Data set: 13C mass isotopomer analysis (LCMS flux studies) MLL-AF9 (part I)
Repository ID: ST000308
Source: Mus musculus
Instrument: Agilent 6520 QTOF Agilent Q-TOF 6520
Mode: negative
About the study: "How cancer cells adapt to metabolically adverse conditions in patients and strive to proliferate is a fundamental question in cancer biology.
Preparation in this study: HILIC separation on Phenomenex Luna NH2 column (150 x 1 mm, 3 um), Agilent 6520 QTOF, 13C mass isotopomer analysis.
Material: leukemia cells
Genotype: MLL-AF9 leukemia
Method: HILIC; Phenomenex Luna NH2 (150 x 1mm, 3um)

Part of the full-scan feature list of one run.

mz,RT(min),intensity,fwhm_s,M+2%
767.519,6.06,2.9e4,56,-
840.573,6.06,9.0e3,59,-
769.518,6.07,1.1e4,57,-
192.065,6.07,6.2e3,58,-
766.516,6.12,6.4e4,56,-
791.563,6.17,2.2e4,59,-
790.559,6.22,4.5e4,60,-
135.031,6.42,8.0e3,48,-
267.072,6.44,6.4e4,48,-
130.050,6.44,4.9e4,50,-
303.049,6.44,7.1e3,50,-
599.231,6.52,8.0e3,78,25
792.533,6.56,5.4e4,93,-
406.157,6.57,8.6e3,77,-
794.532,6.59,2.3e4,92,-
805.986,6.59,1.0e4,9,-
190.053,6.61,7.5e3,12,-
465.170,6.64,1.2e4,78,-
793.535,6.67,2.7e4,89,-
818.554,6.67,1.7e4,95,-
816.572,6.69,5.1e4,54,-
166.017,6.71,1.2e4,12,-
805.986,6.76,1.1e4,6,-
842.583,6.77,9.5e3,76,-
855.554,6.77,6.1e3,48,29
180.065,6.86,2.2e4,46,-
316.115,6.96,7.3e3,46,-
881.569,7.07,2.3e4,42,23
886.554,7.21,7.8e4,44,-
381.109,7.21,2.6e4,33,-
271.003,7.22,2.9e4,32,-
499.050,7.26,2.1e4,18,-
521.033,7.26,8.3e3,20,-
124.007,7.27,7.8e5,26,5
885.550,7.27,1.4e5,44,-
249.020,7.27,2.8e4,23,-
887.557,7.27,2.6e4,45,-
809.518,7.27,1.4e4,45,-
837.540,7.29,1.3e4,42,-
810.521,7.32,7.0e3,46,-
835.534,7.34,7.9e4,43,-
909.554,7.34,9.3e3,47,-
907.584,7.34,7.5e3,36,-
647.464,7.36,8.2e3,41,-
888.569,7.36,7.5e3,45,-
862.553,7.39,3.5e4,42,10
861.550,7.46,7.0e4,41,-
805.985,7.46,7.6e3,9,-
806.504,7.46,6.3e3,27,-
242.079,7.47,1.7e4,61,-
776.564,7.47,1.2e4,130,-
292.071,7.52,1.5e4,54,35
820.548,7.54,8.0e3,78,-
775.549,7.59,2.0e4,33,-
754.534,7.66,7.9e3,65,-
726.522,7.66,6.1e3,43,46
752.538,7.69,1.6e4,70,-
782.504,7.71,9.8e3,44,-
320.124,7.71,6.0e3,16,-
802.579,7.72,1.4e4,161,-
300.038,7.74,9.2e4,8,7
753.542,7.74,7.9e3,69,-
983.569,7.74,7.8e3,23,45
189.048,7.94,2.9e4,23,13
626.535,7.96,1.2e4,26,-
223.018,7.96,8.8e3,29,-
187.041,7.97,6.2e4,24,-
221.011,7.97,1.6e4,29,-
186.045,7.97,1.5e4,24,-
188.048,7.97,1.3e4,23,-
828.590,8.09,5.9e3,161,-
118.050,8.12,1.6e4,38,-
596.524,8.14,1.1e4,55,-
574.480,8.16,1.3e5,77,-
572.481,8.21,3.3e5,76,-
732.481,8.21,9.2e3,85,-
758.497,8.34,1.4e4,103,-
524.298,8.51,4.5e4,17,6
759.501,8.59,6.5e3,99,-
127.051,8.67,6.4e4,36,-
218.102,8.67,2.0e4,55,-
109.040,8.67,6.0e3,36,-
145.061,8.69,7.3e5,37,1
203.019,8.69,1.7e4,42,33
128.035,8.94,1.4e5,57,-
496.266,8.96,5.9e3,18,-
682.588,8.97,6.6e3,226,-
780.549,8.99,9.9e3,129,-
778.553,9.04,2.1e4,125,-
779.556,9.14,9.8e3,123,-
804.568,9.14,8.8e3,184,-
838.398,9.26,1.0e4,73,-
113.035,9.36,2.7e4,26,-
131.045,9.37,1.3e5,26,2
114.020,9.37,1.7e4,27,-
189.004,9.41,6.1e3,27,-
805.982,9.57,6.9e3,4,-
635.208,9.59,8.1e3,454,-
192.032,9.61,1.6e4,57,-
146.047,9.61,6.2e3,47,-
442.133,9.69,1.4e4,268,-
154.061,9.81,2.0e4,42,-
217.082,9.82,1.6e4,65,-
187.071,9.86,1.3e4,71,-
746.513,9.86,7.3e3,162,-
739.512,9.86,6.1e3,183,-
367.242,9.89,6.4e3,126,-
203.066,9.91,7.2e3,68,-
443.129,9.97,1.8e4,264,-
764.528,9.99,6.8e3,167,-
214.047,10.14,5.9e4,24,2
520.110,10.21,7.0e3,173,-
576.495,10.22,1.9e4,105,-
519.109,10.31,1.8e4,176,-
521.107,10.39,9.5e3,139,-
249.031,10.46,7.2e3,70,-
714.507,10.47,8.5e3,126,-
255.159,10.51,9.0e3,32,-
325.032,10.57,1.1e4,133,-
247.040,10.62,1.4e4,103,-
135.029,10.69,1.5e4,66,-
245.042,10.97,1.4e4,26,-
266.803,11.19,6.6e3,47,-
270.797,11.19,6.5e3,50,-
59.014,11.21,1.4e4,53,-
92.927,11.21,6.8e3,66,-
268.799,11.22,1.0e4,48,-
141.016,11.24,5.4e4,48,-
116.972,11.31,7.6e3,44,-
151.025,11.36,7.1e4,27,-
258.920,11.42,1.1e4,127,-
152.028,11.42,6.2e3,24,-
245.042,11.52,4.2e4,9,-
818.590,11.54,6.0e3,163,-
195.050,11.57,4.0e4,11,3
195.049,11.59,4.0e4,11,3
308.097,11.81,3.8e4,9,14
195.050,11.87,1.9e4,9,-
290.086,11.92,2.6e4,8,3
326.062,11.92,9.8e3,7,-
287.051,12.19,2.9e4,9,-
111.019,12.19,1.4e4,8,-
283.068,12.19,8.3e3,8,-
267.071,12.22,1.2e4,8,-
193.034,12.27,1.4e4,8,-
167.020,12.41,7.2e4,8,1
333.059,12.56,9.6e3,11,-
794.548,12.59,7.8e3,164,-
131.082,12.61,7.7e3,48,-
208.933,12.61,6.3e3,64,-
173.103,12.64,3.4e4,48,-
232.923,12.66,6.3e3,28,-
189.988,12.72,1.8e4,8,37
154.011,12.72,1.1e4,8,5
132.029,12.74,3.5e5,8,4
287.049,12.74,5.6e4,7,10
88.040,12.74,8.8e3,9,-
114.019,12.74,8.3e3,8,-
211.970,12.74,7.8e3,9,38
309.030,12.74,7.3e3,6,9
331.012,12.74,7.2e3,6,-
115.003,12.76,2.2e4,8,5
301.064,12.81,3.9e4,7,10
323.046,12.81,1.0e4,6,-
146.045,12.89,9.5e5,12,5
128.034,12.89,1.3e5,12,5
315.080,12.89,9.9e4,10,10
168.026,12.89,4.5e4,14,5
337.061,12.89,3.3e4,10,10
359.043,12.89,1.6e4,11,13
102.055,12.89,1.0e4,12,-
204.003,12.91,4.2e4,15,40
225.985,12.96,1.1e4,17,-
574.496,13.06,6.8e3,45,49
441.131,13.22,2.1e4,74,-
540.052,13.24,3.3e4,9,10
720.059,13.24,7.8e3,9,50
662.100,13.24,6.8e3,9,16
523.075,13.29,2.6e4,8,35
545.057,13.29,7.7e3,9,43
487.098,13.31,6.7e3,9,-
473.082,13.31,6.2e3,9,-
443.129,13.34,9.4e3,74,-
442.133,13.34,7.1e3,72,-
325.030,13.51,7.2e3,72,-
903.462,13.52,8.4e3,22,-
249.029,13.54,5.9e3,24,-
247.040,13.67,9.1e3,74,-
519.108,13.72,1.0e4,67,-
258.920,13.91,1.0e4,88,-
208.933,13.91,9.8e3,59,-
616.234,13.91,9.4e3,79,-
232.924,13.92,1.3e4,70,-
634.245,13.96,6.7e3,108,-
249.048,13.97,1.2e4,18,-
311.186,14.01,4.1e4,10,-
409.235,14.01,8.7e3,12,15
445.052,14.02,4.6e4,8,-
289.114,14.02,4.5e4,8,5
446.054,14.02,6.5e3,9,-
